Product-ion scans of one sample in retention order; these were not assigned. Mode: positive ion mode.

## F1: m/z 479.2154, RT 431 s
124.9372 : 318
142.9476 : 103
198.9750 : 60
216.9866 : 28
234.9982 : 21
339.2877 : 38
461.2033 : 999
462.2065 : 312
463.2122 : 53
477.1937 : 28
479.2149 : 448

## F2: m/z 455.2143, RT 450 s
124.9378 : 300
142.9475 : 116
195.0025 : 109
198.9769 : 43
337.2725 : 90
437.2037 : 999
438.2067 : 190
439.2148 : 48
455.2162 : 279

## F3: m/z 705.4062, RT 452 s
128.0729 : 47
477.1902 : 37
608.4625 : 41
644.0168 : 43
705.4020 : 999

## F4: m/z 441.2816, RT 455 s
121.1030 : 45
123.1161 : 48
161.1293 : 49
163.1528 : 50
171.1183 : 39
183.0412 : 35
201.1280 : 39
337.1811 : 214
338.1772 : 36
355.1905 : 60
365.2834 : 34
439.2437 : 136
441.2808 : 999

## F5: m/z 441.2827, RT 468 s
439.3285 : 51
441.2821 : 999

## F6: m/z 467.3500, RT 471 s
135.0037 : 55
451.2188 : 72
467.3490 : 999

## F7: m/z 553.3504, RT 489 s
79.0550 : 56
97.1007 : 73
125.0951 : 124
155.0117 : 241
184.0713 : 79
199.1325 : 56
217.1408 : 71
239.2379 : 147
240.2448 : 58
298.3449 : 79
313.2783 : 203
455.3754 : 446
456.3776 : 128
509.2781 : 149
550.6287 : 999
551.6344 : 475

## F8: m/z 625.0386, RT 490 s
393.9702 : 24
455.9883 : 21
475.9935 : 21
477.9887 : 47
540.0054 : 111
558.0166 : 35
622.0287 : 999
623.0315 : 165

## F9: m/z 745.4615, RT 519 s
120.9681 : 73
128.9536 : 47
135.1172 : 56
293.2050 : 50
313.2758 : 68
337.2706 : 113
415.2249 : 77
433.2323 : 247
434.2326 : 69
471.2071 : 50
489.3521 : 148
490.3546 : 83
491.3793 : 76
529.3813 : 104
530.3951 : 49
531.4025 : 56
587.3301 : 162
588.3328 : 77
611.4598 : 222
612.4689 : 129
627.3586 : 95
629.4731 : 387
630.4837 : 184
631.4887 : 75
647.4865 : 999
648.4895 : 427
649.4457 : 69
649.4881 : 124
692.4494 : 56
709.4362 : 112
727.4544 : 238
728.4543 : 116
745.4613 : 737

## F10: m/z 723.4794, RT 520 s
95.0884 : 53
109.0999 : 73
111.1176 : 53
121.1027 : 30
133.1009 : 37
149.1311 : 81
151.1134 : 43
155.0110 : 118
155.1053 : 68
173.1168 : 49
177.1301 : 45
229.1401 : 88
239.2375 : 97
240.2452 : 41
249.2242 : 33
259.2026 : 97
277.2168 : 200
278.2161 : 30
291.1972 : 31
295.2239 : 49
313.2736 : 194
314.2803 : 32
349.1403 : 30
351.2551 : 74
393.2402 : 134
467.3718 : 999
468.3750 : 387
469.3763 : 35
470.3829 : 33
507.4031 : 619
508.4056 : 242
589.4838 : 418
590.4877 : 163
591.4882 : 59
607.4921 : 143
608.4960 : 82

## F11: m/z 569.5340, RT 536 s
75.0250 : 19
77.0063 : 16
97.0489 : 17
99.0622 : 56
103.0587 : 17
109.1036 : 15
113.0777 : 54
117.0376 : 43
117.0723 : 23
127.0958 : 15
129.0716 : 26
131.0880 : 38
135.0839 : 23
235.1296 : 19
239.2356 : 21
251.0860 : 14
293.1327 : 20
295.2819 : 30
311.2943 : 28
313.2903 : 29
317.2534 : 111
318.2504 : 18
319.2514 : 16
331.3074 : 33
332.3044 : 14
337.1625 : 14
531.3251 : 22
551.5201 : 112
552.5320 : 42
553.5136 : 20
566.6303 : 34
567.2804 : 18
567.3484 : 18
567.3904 : 35
567.6307 : 18
569.5323 : 999

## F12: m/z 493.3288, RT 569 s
123.0774 : 29
137.0995 : 27
165.0918 : 28
193.0855 : 31
209.0822 : 29
307.1503 : 33
385.2716 : 391
386.2755 : 80
491.3036 : 36
493.3293 : 999

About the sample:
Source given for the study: food metagenome
Acquired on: maXis
Preparation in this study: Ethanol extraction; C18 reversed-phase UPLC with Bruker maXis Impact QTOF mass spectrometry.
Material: food
Extract: ethanol
Method: C18 RP-UPLC, Bruker maXis Impact QTOF
Project: ONR - Human Diet - QTOF
Tags: food
